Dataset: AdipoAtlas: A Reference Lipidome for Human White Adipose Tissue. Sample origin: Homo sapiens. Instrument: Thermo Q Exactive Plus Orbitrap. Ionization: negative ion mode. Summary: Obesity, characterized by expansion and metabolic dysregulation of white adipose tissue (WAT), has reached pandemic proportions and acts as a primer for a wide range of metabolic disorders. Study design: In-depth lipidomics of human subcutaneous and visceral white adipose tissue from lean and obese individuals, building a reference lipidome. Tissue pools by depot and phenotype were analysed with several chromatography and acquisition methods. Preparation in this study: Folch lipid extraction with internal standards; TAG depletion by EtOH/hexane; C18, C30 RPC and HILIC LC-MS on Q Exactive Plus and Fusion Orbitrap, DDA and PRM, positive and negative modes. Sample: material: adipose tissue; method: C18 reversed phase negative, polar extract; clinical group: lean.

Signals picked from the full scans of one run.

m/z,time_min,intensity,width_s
740.523,16.62,1.5e5,11
767.542,16.62,7.0e4,7
160.976,16.62,4.5e4,9
134.866,16.63,4.4e5,12
921.566,16.63,1.2e5,12
761.581,16.63,1.0e5,12
226.966,16.63,8.4e4,6
816.531,16.63,6.9e4,12
884.518,16.63,3.9e4,10
893.587,16.63,4.5e4,12
139.007,16.64,1.6e5,3
794.534,16.64,1.3e5,11
590.491,16.65,2.7e5,11
748.520,16.65,6.4e4,11
600.494,16.65,4.9e4,6
762.584,16.65,4.8e4,9
206.972,16.66,2.4e5,4
688.492,16.68,1.2e5,11
591.495,16.68,9.9e4,11
879.594,16.68,8.6e4,16
617.510,16.68,5.7e4,10
461.363,16.68,5.0e4,8
156.012,16.69,8.3e4,33
802.597,16.69,4.3e4,9
184.007,16.70,1.7e5,13
747.518,16.70,1.4e5,13
644.546,16.70,8.8e4,10
820.549,16.70,8.5e4,13
580.511,16.70,6.6e4,11
239.059,16.70,4.4e4,7
554.513,16.71,3.1e5,11
668.508,16.71,1.8e5,12
592.488,16.71,8.8e4,10
714.508,16.71,7.8e4,11
689.495,16.71,4.5e4,10
696.496,16.71,4.2e4,11
676.491,16.71,3.8e4,22
165.040,16.71,3.6e4,8
206.972,16.72,2.0e5,3
108.935,16.73,1.3e5,4
132.868,16.74,8.8e5,5
764.523,16.75,3.1e5,12
878.591,16.75,1.4e5,16
600.495,16.75,6.8e4,9
200.642,16.75,3.9e4,15
738.507,16.75,3.8e5,12
568.494,16.75,2.2e5,11
742.538,16.75,8.6e4,8
835.568,16.77,4.2e4,16
108.935,16.81,1.4e5,5
139.007,16.82,1.6e5,9
743.541,16.82,6.0e4,2
870.547,16.83,1.0e6,20
206.972,16.83,2.3e5,6
792.531,16.83,1.1e5,20
834.565,16.83,1.0e5,15
819.549,16.83,5.0e4,18
854.522,16.83,3.9e4,19
108.935,16.84,1.3e5,3
115.021,16.84,6.3e4,29
896.562,16.85,2.5e5,36
689.557,16.85,6.1e4,7
817.568,16.86,1.6e5,16
932.517,16.86,7.3e4,20
139.007,16.88,1.6e5,6
184.007,16.88,1.5e5,7
108.935,16.89,1.4e5,50
226.966,16.91,8.9e4,5
598.505,16.93,5.6e4,10
766.540,16.95,4.7e4,18
714.507,16.96,3.4e5,10
740.523,16.96,2.4e5,11
938.534,16.96,2.4e5,21
226.966,16.96,1.5e5,3
758.533,16.96,8.6e4,10
964.550,16.96,7.7e4,30
1006.521,16.96,6.8e4,13
784.549,16.96,5.7e4,12
770.533,16.96,4.9e4,12
860.518,16.96,4.5e4,16
256.955,16.96,4.4e4,15
814.499,16.99,4.3e4,10
226.966,17.00,1.4e5,6
160.976,17.00,6.5e4,24
782.494,17.00,4.0e4,9
746.512,17.02,4.1e5,11
774.535,17.02,4.1e4,11
772.528,17.03,1.6e5,11
762.584,17.03,1.3e5,15
157.011,17.03,8.1e4,54
773.532,17.06,1.1e5,12
184.007,17.07,1.6e5,7
786.528,17.07,4.3e4,13
734.533,17.07,1.0e5,13
862.596,17.07,4.5e4,30
761.581,17.08,3.0e5,14
808.549,17.08,1.5e5,13
627.464,17.08,6.9e4,14
184.007,17.11,1.7e5,6
865.591,17.12,6.3e5,16
796.597,17.12,4.4e5,12
764.544,17.12,2.8e5,14
927.561,17.12,4.8e4,16
737.580,17.12,3.6e4,7
1001.565,17.13,4.5e4,18
762.555,17.15,5.1e4,14
933.578,17.17,1.7e5,18
864.585,17.17,3.9e4,17
556.486,17.17,3.9e4,13
836.580,17.18,6.5e5,17
760.549,17.18,4.9e5,15
790.560,17.18,3.3e5,18
879.555,17.18,1.3e5,13
226.966,17.18,1.0e5,9
115.920,17.20,1.2e5,6
904.568,17.20,6.3e4,18
878.552,17.21,2.5e5,13
592.530,17.21,6.1e4,14
828.536,17.21,4.6e4,17
653.480,17.22,6.1e4,17
206.972,17.25,3.2e5,36
946.539,17.25,7.5e4,16
226.966,17.26,1.5e5,6
160.976,17.26,6.0e4,7
709.551,17.28,9.1e4,11
947.543,17.28,4.9e4,12
841.578,17.29,5.0e4,13
710.554,17.31,3.8e4,11
100.905,17.32,1.5e5,37
115.920,17.32,1.4e5,6
840.575,17.34,1.1e5,10
766.538,17.34,4.5e4,13
690.507,17.35,7.9e4,16
791.503,17.36,2.5e5,10
672.497,17.36,2.3e5,11
725.522,17.36,1.0e5,8
838.559,17.36,6.4e4,10
885.506,17.36,3.8e4,13
160.976,17.38,6.1e4,7
134.865,17.41,8.0e5,20
790.500,17.41,5.0e5,10
139.007,17.41,2.2e5,66
184.007,17.41,1.8e5,49
115.920,17.41,1.7e5,7
884.502,17.41,9.0e4,13
838.596,17.42,7.6e5,15
816.515,17.42,2.9e5,12
858.487,17.42,1.4e5,10
100.933,17.42,1.0e5,36
906.583,17.42,8.2e4,16
926.474,17.42,5.5e4,12
763.568,17.42,4.5e4,15
852.469,17.42,3.8e4,10
614.536,17.42,3.8e4,8
226.966,17.43,1.2e5,5
679.495,17.45,3.8e4,9
158.975,17.46,1.9e5,33
789.572,17.46,6.3e4,12
774.544,17.46,1.3e5,13
762.565,17.46,1.1e5,18
585.519,17.48,7.2e4,11
100.905,17.50,1.5e5,21
160.976,17.50,6.4e4,9
572.481,17.51,5.5e5,11
854.552,17.51,3.4e5,16
226.966,17.51,1.4e5,5
650.497,17.51,1.4e5,11
599.500,17.51,1.4e5,11
922.539,17.51,1.3e5,15
608.506,17.51,1.0e5,9
536.503,17.51,8.0e4,10
948.555,17.51,8.0e4,12
626.536,17.51,5.6e4,11
842.591,17.51,3.6e4,18
881.571,17.52,9.6e4,16
206.972,17.52,2.4e5,11
990.526,17.52,4.8e4,15
880.568,17.56,1.9e5,15
923.543,17.56,7.7e4,13
922.577,17.56,6.1e4,13
651.501,17.56,6.0e4,11
854.590,17.57,4.3e5,15
816.575,17.57,2.0e5,15
159.979,17.57,6.7e4,51
825.584,17.58,5.1e4,11
180.973,17.58,1.9e5,35
452.922,17.58,6.0e4,9
226.966,17.59,1.6e5,9
164.927,17.59,6.0e4,17
304.914,17.60,4.8e4,33
242.943,17.61,3.4e5,30
310.931,17.61,1.8e5,14
129.975,17.61,4.8e4,30
306.919,17.61,4.5e4,10
248.960,17.62,3.8e5,29
316.947,17.62,2.8e5,14
378.918,17.62,1.3e5,13
792.516,17.62,1.3e5,8
384.935,17.62,1.1e5,11
608.525,17.62,9.7e4,10
824.580,17.62,7.5e4,16
294.953,17.62,6.3e4,18
860.503,17.62,5.4e4,8
254.917,17.62,4.5e4,11
238.931,17.62,4.5e4,12
514.893,17.62,4.0e4,9
134.865,17.63,8.9e5,16
792.554,17.63,3.1e5,15
680.507,17.63,2.9e5,9
878.591,17.63,2.9e5,10
766.500,17.63,2.3e5,8
629.510,17.63,2.2e5,5
638.516,17.63,8.4e4,6
834.487,17.63,6.5e4,8
446.905,17.63,6.1e4,12
743.542,17.63,6.0e4,14
186.929,17.63,5.4e4,16
263.877,17.63,5.4e4,37
778.538,17.63,5.2e4,8
726.498,17.63,5.0e4,6
102.957,17.64,7.8e4,12
362.940,17.64,5.5e4,14
766.538,17.64,4.8e4,10
946.578,17.65,4.2e4,9
609.529,17.65,3.7e4,9
656.546,17.65,8.2e4,10
882.582,17.65,4.7e4,8
612.546,17.65,4.2e4,6
614.527,17.66,7.2e5,11
134.865,17.67,6.8e5,18
814.597,17.67,3.6e5,11
239.059,17.67,6.3e4,10
612.495,17.67,5.0e4,8
856.568,17.68,5.3e4,8
657.550,17.68,3.9e4,9
789.584,17.69,2.3e5,11
914.534,17.69,4.7e4,9
817.585,17.69,4.0e4,6
206.972,17.71,2.1e5,5
788.581,17.73,4.8e5,10
134.865,17.73,4.7e5,6
940.550,17.73,1.3e5,30
108.935,17.73,1.2e5,5
790.587,17.73,6.2e4,10
843.583,17.74,1.0e5,11
736.528,17.76,1.4e5,12
847.550,17.76,1.3e5,20
935.536,17.76,3.8e4,20
873.566,17.77,4.0e5,22
827.627,17.78,4.3e4,12
872.562,17.80,8.2e5,23
134.865,17.80,4.8e5,6
846.547,17.80,2.8e5,20
880.606,17.80,2.1e5,26
206.972,17.80,1.8e5,7
737.531,17.80,8.3e4,10
709.525,17.80,7.0e4,9
790.539,17.80,6.5e4,9
800.581,17.80,5.2e4,14
795.550,17.80,4.9e4,18
201.146,17.80,4.8e4,16
715.572,17.80,4.7e4,6
856.537,17.80,3.7e4,17
804.608,17.83,6.2e4,18
744.553,17.85,1.2e5,8
804.536,17.85,9.0e4,17
808.587,17.85,6.8e4,16
581.525,17.85,4.6e4,12
139.897,17.85,4.1e4,8
255.233,17.90,4.7e4,29
801.612,17.92,2.3e5,17
822.565,17.92,1.0e5,10
794.546,17.92,8.6e4,23
882.613,17.92,4.5e4,21
768.554,17.93,1.2e5,15
206.972,17.94,2.0e5,7
934.533,17.95,5.9e4,25
115.021,17.96,7.1e4,66
802.616,17.98,1.1e5,16
712.528,17.98,4.9e4,12
584.525,17.99,4.2e5,10
923.582,17.99,1.4e5,14
690.507,17.99,4.8e4,11
775.549,17.99,4.6e4,11
726.534,17.99,3.8e4,12
226.966,18.00,4.1e4,6
132.868,18.02,9.0e5,5
742.539,18.03,4.7e5,12
784.510,18.03,6.1e4,12
716.523,18.03,6.5e5,12
134.865,18.04,5.6e5,8
922.578,18.04,2.6e5,15
941.553,18.04,6.4e4,30
990.565,18.04,6.2e4,16
840.612,18.04,3.7e4,15
736.528,18.05,1.4e5,12
1008.537,18.05,3.7e4,12
226.966,18.08,7.3e4,5
857.610,18.09,1.5e5,15
788.544,18.10,6.6e4,17
744.545,18.11,3.9e4,9
834.526,18.12,1.6e5,10
184.007,18.12,1.5e5,10
737.532,18.12,6.3e4,11
838.596,18.13,1.0e5,15
226.966,18.13,9.6e4,3
858.613,18.13,4.3e4,15
768.544,18.15,1.5e5,10
902.513,18.18,4.3e4,9
226.966,18.19,1.2e5,4
628.551,18.19,9.0e4,10
115.021,18.19,8.7e4,22
968.572,18.19,4.4e4,17
853.643,18.19,3.9e4,19
898.578,18.20,8.1e5,17
134.865,18.20,6.5e5,12
966.565,18.20,2.5e5,19
184.007,18.20,1.9e5,113
596.525,18.20,5.9e4,10
839.599,18.20,5.8e4,12
787.568,18.20,5.1e4,13
888.550,18.20,4.9e4,14
798.565,18.20,4.1e4,11
1028.536,18.20,3.7e4,17
792.575,18.21,1.5e5,16
820.562,18.21,9.2e4,16
157.011,18.21,8.3e4,17
960.548,18.21,5.2e4,17
157.050,18.22,5.3e4,421
770.568,18.22,4.4e4,9
226.966,18.24,1.3e5,3
967.569,18.26,1.4e5,17
750.543,18.29,6.3e5,12
819.534,18.29,4.7e4,10
712.528,18.30,5.5e4,11
742.539,18.35,5.5e5,12
777.612,18.35,2.1e5,15
818.531,18.35,9.0e4,10
1034.553,18.35,8.7e4,17
160.976,18.35,8.1e4,22
810.526,18.36,8.5e4,11
1102.540,18.36,3.7e4,18
774.543,18.37,2.2e5,12
778.615,18.37,9.8e4,15
629.480,18.38,7.5e4,11
136.863,18.42,5.6e5,25
568.530,18.42,2.9e5,10
840.612,18.42,4.6e4,12
614.518,18.44,4.9e4,11
655.495,18.45,2.7e5,12
681.511,18.45,1.7e5,25
654.499,18.45,7.6e4,11
160.976,18.47,9.6e4,9
680.515,18.48,5.0e4,9
620.562,18.48,8.2e4,13
682.514,18.48,7.7e4,11
239.059,18.48,7.4e4,10
584.517,18.48,6.0e4,11
992.581,18.51,4.5e4,14
594.546,18.52,8.3e5,10
856.568,18.52,2.3e5,18
789.610,18.52,1.2e5,14
816.602,18.52,6.0e4,11
882.622,18.52,4.5e4,15
992.542,18.52,4.2e4,14
313.078,18.52,3.6e4,10
856.606,18.53,6.5e5,17
924.594,18.53,1.1e5,19
924.556,18.53,9.7e4,13
764.571,18.58,7.4e4,11
925.598,18.58,5.6e4,17
1261.813,18.58,5.1e4,11
831.556,18.58,4.5e4,17
907.586,18.58,3.9e4,13
830.552,18.61,9.7e4,19
160.976,18.61,8.1e4,2
762.565,18.63,6.3e5,19
838.596,18.63,3.7e5,16
768.554,18.63,1.3e5,11
862.518,18.63,3.8e4,9
726.544,18.64,7.0e5,12
818.591,18.64,2.0e5,21
836.503,18.64,7.4e4,12
906.583,18.64,7.3e4,13
728.550,18.67,6.9e4,11
837.506,18.69,4.3e4,8
768.515,18.70,2.2e5,12
707.526,18.70,8.8e4,12
674.512,18.70,7.0e4,11
818.531,18.71,5.0e5,11
134.866,18.71,3.4e5,10
159.975,18.71,4.5e4,20
808.502,18.71,4.0e4,11
880.501,18.72,3.7e4,11
819.534,18.73,2.5e5,11
776.559,18.76,2.5e5,12
816.611,18.76,1.7e5,15
886.518,18.76,1.6e5,13
954.505,18.76,8.2e4,12
753.552,18.76,7.2e4,10
